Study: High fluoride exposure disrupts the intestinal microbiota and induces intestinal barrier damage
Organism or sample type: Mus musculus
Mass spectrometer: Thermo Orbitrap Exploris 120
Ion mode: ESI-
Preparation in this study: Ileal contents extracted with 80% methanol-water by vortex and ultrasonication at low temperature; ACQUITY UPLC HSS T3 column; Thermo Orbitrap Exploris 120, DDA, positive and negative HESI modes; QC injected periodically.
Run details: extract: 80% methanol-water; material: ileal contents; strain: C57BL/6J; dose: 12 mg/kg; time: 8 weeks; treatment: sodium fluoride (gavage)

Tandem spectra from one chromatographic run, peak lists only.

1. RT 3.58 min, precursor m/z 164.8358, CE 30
peakList = [(121.0293,100),(164.8358,60),(147.0453,6)]

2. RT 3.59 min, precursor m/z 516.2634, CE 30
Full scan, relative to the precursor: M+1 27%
peakList = [(516.2627,100),(61.9883,1),(80.9650,1),(470.2543,1),(67.0105,1),(70.9959,1)]

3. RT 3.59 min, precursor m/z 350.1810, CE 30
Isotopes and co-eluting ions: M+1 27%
peakList = [(61.9882,100),(160.8415,53),(80.9652,22),(219.8457,13),(288.1278,10),(332.1164,9),(269.0452,8),(141.9951,8),(293.0647,7),(96.1194,6),(96.9597,5),(54.9739,5)]

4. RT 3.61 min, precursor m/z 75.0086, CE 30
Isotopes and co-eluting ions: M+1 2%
peakList = [(75.0086,100),(72.9931,1)]

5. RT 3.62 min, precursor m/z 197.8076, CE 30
peakList = [(197.8074,100),(162.8387,60),(160.8417,22),(129.0555,5)]

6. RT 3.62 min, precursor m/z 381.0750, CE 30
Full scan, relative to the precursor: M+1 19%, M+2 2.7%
peakList = [(256.1163,100),(255.1133,34),(79.9572,27),(80.9650,12),(302.1211,4),(258.1316,3),(213.1109,3),(257.1285,2)]

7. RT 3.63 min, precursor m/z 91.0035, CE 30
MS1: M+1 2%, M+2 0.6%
peakList = [(44.9981,100)]

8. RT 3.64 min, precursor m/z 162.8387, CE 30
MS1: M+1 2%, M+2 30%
peakList = [(162.8387,100),(91.0552,7),(59.0138,1),(119.0503,1)]

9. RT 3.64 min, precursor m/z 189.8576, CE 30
peakList = [(146.0607,100),(143.8648,90),(189.8568,14),(61.9883,10),(161.8753,7),(102.9488,6),(172.0403,4),(128.0503,4),(146.9379,3),(144.0454,3),(131.0366,2)]

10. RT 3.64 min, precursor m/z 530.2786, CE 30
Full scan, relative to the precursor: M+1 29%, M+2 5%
peakList = [(530.2760,100),(58.9208,4)]

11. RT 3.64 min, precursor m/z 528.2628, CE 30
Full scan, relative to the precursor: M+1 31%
peakList = [(528.2621,100),(528.0507,1),(528.4719,1),(528.4297,1),(528.0935,1)]

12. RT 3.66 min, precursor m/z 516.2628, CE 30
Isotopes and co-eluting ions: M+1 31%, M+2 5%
peakList = [(516.2618,100),(61.9883,1)]

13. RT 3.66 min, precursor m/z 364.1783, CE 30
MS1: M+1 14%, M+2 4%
peakList = [(364.1790,100),(285.1237,16),(80.9650,1),(79.9569,1),(302.1818,1)]

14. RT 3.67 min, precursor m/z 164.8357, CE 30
peakList = [(164.8358,100),(121.0293,61),(147.0450,9),(92.0585,2),(72.9931,1),(138.0186,1)]

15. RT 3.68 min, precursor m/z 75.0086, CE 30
peakList = [(75.0086,100),(72.9930,1)]

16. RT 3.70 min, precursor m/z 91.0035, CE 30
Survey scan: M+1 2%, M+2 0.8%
peakList = [(44.9981,100)]

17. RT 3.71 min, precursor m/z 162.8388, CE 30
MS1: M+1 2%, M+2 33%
peakList = [(162.8387,100),(91.0551,37),(119.0500,1)]

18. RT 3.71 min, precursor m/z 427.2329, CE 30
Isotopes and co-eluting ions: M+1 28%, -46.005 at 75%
peakList = [(427.2362,100),(80.9653,64),(79.9573,42),(381.2286,32),(363.2109,31),(257.1666,22),(61.9883,20),(163.9571,16),(379.8801,14),(225.8407,14),(68.8844,14)]

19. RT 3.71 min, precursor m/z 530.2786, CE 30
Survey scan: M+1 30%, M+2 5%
peakList = [(530.2762,100),(58.9208,4)]

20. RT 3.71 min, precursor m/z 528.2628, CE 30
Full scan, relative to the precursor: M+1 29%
peakList = [(528.2619,100),(528.0500,1),(528.4707,1),(528.4293,1)]

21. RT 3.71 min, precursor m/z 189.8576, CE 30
peakList = [(143.8649,100),(189.8571,15),(172.0403,13),(102.9488,8),(61.9885,7),(161.8751,5),(79.9571,4),(80.9652,3),(129.0556,3),(99.0814,2),(121.8744,2)]

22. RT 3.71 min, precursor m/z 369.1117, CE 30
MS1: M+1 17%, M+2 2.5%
peakList = [(245.0356,100),(369.1117,75),(289.1080,7),(79.9573,5)]

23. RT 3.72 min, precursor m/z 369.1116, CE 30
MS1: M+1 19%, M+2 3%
peakList = [(246.0388,100),(245.0356,91),(79.9572,12),(369.1116,8),(290.1119,8),(247.0340,4)]

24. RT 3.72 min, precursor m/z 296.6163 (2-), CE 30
peakList = [(296.6161,100),(116.0350,6),(96.9600,6),(74.0247,4),(496.2706,3),(80.9651,3),(79.9573,3),(279.1591,1),(235.1358,1),(328.9424,1),(128.0372,1),(309.1246,1),(63.1404,1),(63.7239,1),(235.1689,1),(190.2967,1),(219.0208,1),(392.9781,1)]

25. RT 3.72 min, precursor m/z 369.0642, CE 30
peakList = [(245.0355,100),(79.9572,5),(289.1080,4),(369.0646,4)]

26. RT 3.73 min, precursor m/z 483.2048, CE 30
peakList = [(401.2320,100),(483.2087,57),(80.9650,27),(437.2519,24),(389.2319,8),(154.0625,8),(402.2345,5),(401.2995,4),(369.2128,4),(403.2029,3),(267.0726,3),(112.9370,2),(79.9573,2)]

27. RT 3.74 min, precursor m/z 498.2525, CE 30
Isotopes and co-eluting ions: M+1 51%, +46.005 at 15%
peakList = [(498.2515,100),(453.2479,1),(80.9650,1),(61.9883,1),(434.1827,1),(451.1698,1),(416.2107,1),(452.2307,1)]

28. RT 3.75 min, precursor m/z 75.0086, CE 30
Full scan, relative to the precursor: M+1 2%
peakList = [(75.0086,100),(72.9930,1)]

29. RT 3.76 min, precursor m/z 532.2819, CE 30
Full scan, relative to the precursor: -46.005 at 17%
peakList = [(532.2795,100),(59.0324,1),(154.0615,1)]

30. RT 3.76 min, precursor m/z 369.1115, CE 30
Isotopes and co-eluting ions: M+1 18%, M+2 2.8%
peakList = [(247.0325,100),(291.1706,70),(80.9651,24),(246.0396,22),(245.1653,16),(79.9573,15),(245.0358,14),(81.9531,5),(124.0765,5),(167.1069,4),(289.1545,4),(247.1809,4),(96.9599,3),(121.0406,2)]

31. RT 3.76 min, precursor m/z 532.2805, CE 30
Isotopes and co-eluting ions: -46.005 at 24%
peakList = [(532.2793,100),(59.0325,1),(154.0617,1)]

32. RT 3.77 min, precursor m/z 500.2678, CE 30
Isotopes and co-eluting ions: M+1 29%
peakList = [(500.2663,100),(500.4595,1),(500.0735,1),(500.4202,1),(500.1110,1)]

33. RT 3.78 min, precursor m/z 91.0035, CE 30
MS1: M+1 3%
peakList = [(44.9981,100)]

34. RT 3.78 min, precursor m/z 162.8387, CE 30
peakList = [(162.8387,100),(91.0551,62),(119.0501,2)]

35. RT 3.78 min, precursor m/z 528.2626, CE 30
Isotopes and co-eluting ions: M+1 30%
peakList = [(528.2612,100),(528.4714,1),(528.0516,1),(528.4282,1),(528.0931,1)]

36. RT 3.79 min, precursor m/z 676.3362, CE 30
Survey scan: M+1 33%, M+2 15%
peakList = [(676.3347,100),(75.1500,4),(79.9575,1)]

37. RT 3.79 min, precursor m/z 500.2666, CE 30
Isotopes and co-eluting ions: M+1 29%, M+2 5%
peakList = [(500.2663,100),(500.4603,1),(500.0744,1),(500.1129,1),(500.4209,1)]

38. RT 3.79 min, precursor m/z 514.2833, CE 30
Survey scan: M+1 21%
peakList = [(514.2823,100),(57.1437,4)]

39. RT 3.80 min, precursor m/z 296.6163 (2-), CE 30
peakList = [(296.6162,100),(96.9600,5),(496.2698,3),(79.9570,3),(80.9652,2),(112.9372,1),(497.2757,1),(512.2635,1),(235.1325,1),(320.1584,1),(151.0676,1),(157.3967,1),(548.7682,1),(492.7710,1),(71.5498,1)]

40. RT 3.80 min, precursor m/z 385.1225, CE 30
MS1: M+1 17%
peakList = [(257.1653,100),(124.0765,38),(385.1259,35),(259.1729,35),(258.1687,29),(80.9650,11),(82.9609,8),(125.0801,8),(81.9531,6),(79.9573,5),(134.0978,4),(261.0460,3)]

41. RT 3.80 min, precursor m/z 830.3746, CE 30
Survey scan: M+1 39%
peakList = [(500.2672,100),(501.2710,7)]

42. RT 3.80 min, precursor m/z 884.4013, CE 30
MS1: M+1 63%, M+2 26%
peakList = [(383.1268,100),(500.2673,94),(257.1654,34),(501.2704,9),(384.1304,5),(502.2682,2)]

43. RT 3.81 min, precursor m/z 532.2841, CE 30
peakList = [(532.2784,100),(124.0072,1),(59.0323,1),(166.0170,1),(168.0129,1)]

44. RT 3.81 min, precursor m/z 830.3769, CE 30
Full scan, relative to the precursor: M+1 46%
peakList = [(500.2672,100),(501.2704,7)]

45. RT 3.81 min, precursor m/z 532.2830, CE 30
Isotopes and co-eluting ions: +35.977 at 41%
peakList = [(532.2776,100),(124.0071,1),(59.0323,1),(166.0175,1),(168.0120,1)]

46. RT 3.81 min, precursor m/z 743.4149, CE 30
peakList = [(500.2671,100),(501.2720,8),(500.3610,4),(500.1701,4),(698.8763,3),(446.7871,3),(443.4291,2)]

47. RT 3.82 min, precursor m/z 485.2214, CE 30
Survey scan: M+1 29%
peakList = [(485.2201,100),(80.9650,77),(403.2476,51),(439.2689,43),(53.9144,4),(331.0963,3),(353.2432,3),(253.1560,2),(385.2433,2),(131.0825,2)]

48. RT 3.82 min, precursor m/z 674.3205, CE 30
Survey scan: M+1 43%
peakList = [(674.3196,100),(74.9260,4)]

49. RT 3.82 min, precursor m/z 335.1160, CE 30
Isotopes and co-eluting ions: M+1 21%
peakList = [(335.1152,100),(80.9650,21),(253.1440,9),(209.1542,9),(79.9572,1)]

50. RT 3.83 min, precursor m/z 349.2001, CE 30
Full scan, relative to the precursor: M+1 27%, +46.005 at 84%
peakList = [(349.2001,100),(80.9650,1)]

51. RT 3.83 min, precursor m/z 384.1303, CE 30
peakList = [(260.1841,100),(259.1811,27),(80.9651,13),(134.0972,8),(258.1687,7),(135.1009,6),(124.0765,3)]

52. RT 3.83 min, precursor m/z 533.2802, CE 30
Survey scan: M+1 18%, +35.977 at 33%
peakList = [(533.2801,100),(124.0078,1),(126.0027,1),(80.9653,1),(168.0128,1)]

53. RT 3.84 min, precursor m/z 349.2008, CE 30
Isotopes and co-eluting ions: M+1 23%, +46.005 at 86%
peakList = [(349.2005,100),(80.9651,1)]

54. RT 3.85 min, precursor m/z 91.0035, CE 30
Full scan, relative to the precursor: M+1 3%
peakList = [(44.9981,100)]

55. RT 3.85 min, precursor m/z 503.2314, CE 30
peakList = [(55.9200,100),(55.9156,69),(96.9599,46),(61.9883,19),(421.2579,16)]

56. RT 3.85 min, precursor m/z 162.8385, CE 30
peakList = [(162.8387,100),(91.0551,12),(119.0499,1),(89.0246,1),(59.0139,1)]

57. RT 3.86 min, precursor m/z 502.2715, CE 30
peakList = [(502.2691,100),(501.2710,16),(502.4659,1),(502.0727,1)]

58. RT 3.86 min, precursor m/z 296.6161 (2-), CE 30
peakList = [(296.6160,100),(163.0609,5),(96.9599,4),(496.2722,3),(101.0241,2),(73.0294,2),(85.0293,1),(71.0137,1),(80.9649,1),(79.9573,1),(125.8732,1),(497.2780,1),(131.0348,1),(251.9397,1),(103.0398,1),(89.0242,1),(115.0398,1)]

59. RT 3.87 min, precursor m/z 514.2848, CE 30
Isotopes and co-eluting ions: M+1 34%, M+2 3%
peakList = [(514.2795,100),(122.9755,2)]

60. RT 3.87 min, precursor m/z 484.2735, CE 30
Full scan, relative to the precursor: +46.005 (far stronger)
peakList = [(484.2726,100),(392.2795,10),(439.2683,4),(80.9651,2),(64.9702,2),(438.2575,1),(403.2473,1),(356.2583,1),(63.9623,1)]

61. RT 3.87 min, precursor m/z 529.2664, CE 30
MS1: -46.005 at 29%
peakList = [(529.2648,100),(58.9208,18),(448.2801,3),(58.9166,2),(483.3318,2),(447.2677,2),(154.0617,1),(166.0178,1),(124.0068,1),(80.9651,1)]

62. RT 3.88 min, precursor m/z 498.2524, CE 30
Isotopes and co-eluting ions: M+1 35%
peakList = [(498.2509,100),(55.3623,4),(80.9651,1)]

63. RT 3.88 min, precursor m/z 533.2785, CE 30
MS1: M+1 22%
peakList = [(533.2797,100),(59.2545,3),(59.1435,1)]

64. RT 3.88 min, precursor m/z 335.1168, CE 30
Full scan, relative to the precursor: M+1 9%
peakList = [(335.1125,100),(80.9650,36),(253.1440,10),(209.1542,8),(79.9572,8),(191.1435,2),(255.0653,2),(96.9601,1),(253.0963,1),(124.0070,1)]

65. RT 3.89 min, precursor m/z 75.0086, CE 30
peakList = [(75.0086,100),(72.9930,1)]

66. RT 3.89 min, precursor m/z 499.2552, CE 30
peakList = [(499.2548,100),(453.2471,1),(271.0964,1)]

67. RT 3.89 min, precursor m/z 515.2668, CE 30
peakList = [(124.0071,100),(166.0171,88),(80.9649,42)]

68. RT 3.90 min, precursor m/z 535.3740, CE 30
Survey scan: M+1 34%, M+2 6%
peakList = [(535.3737,100),(145.0979,9)]

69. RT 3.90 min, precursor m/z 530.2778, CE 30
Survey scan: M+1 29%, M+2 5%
peakList = [(530.2769,100),(58.9208,4)]

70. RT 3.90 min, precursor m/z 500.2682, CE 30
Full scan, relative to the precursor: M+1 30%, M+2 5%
peakList = [(500.2646,100),(96.9600,50),(455.2645,24),(419.2395,7),(395.2441,5),(61.9884,5),(80.9653,5),(460.1806,2),(89.0918,1),(219.0789,1),(126.8777,1),(95.1005,1),(53.9516,1)]

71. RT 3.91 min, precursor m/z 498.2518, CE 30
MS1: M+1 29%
peakList = [(96.9598,100),(454.2522,83),(61.9882,69),(125.0706,60),(455.2622,37),(342.2557,34),(476.8979,34),(337.7215,33),(387.4750,31),(87.0454,31),(235.8001,30)]

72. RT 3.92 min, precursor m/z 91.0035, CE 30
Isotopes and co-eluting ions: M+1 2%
peakList = [(44.9981,100)]

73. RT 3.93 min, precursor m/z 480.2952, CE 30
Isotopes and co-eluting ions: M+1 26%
peakList = [(480.2950,100),(74.0246,3),(283.2634,1),(80.9650,1)]

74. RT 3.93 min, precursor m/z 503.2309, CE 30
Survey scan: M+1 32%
peakList = [(503.2258,100),(55.9154,5),(96.9597,3),(80.9646,1),(61.9877,1)]
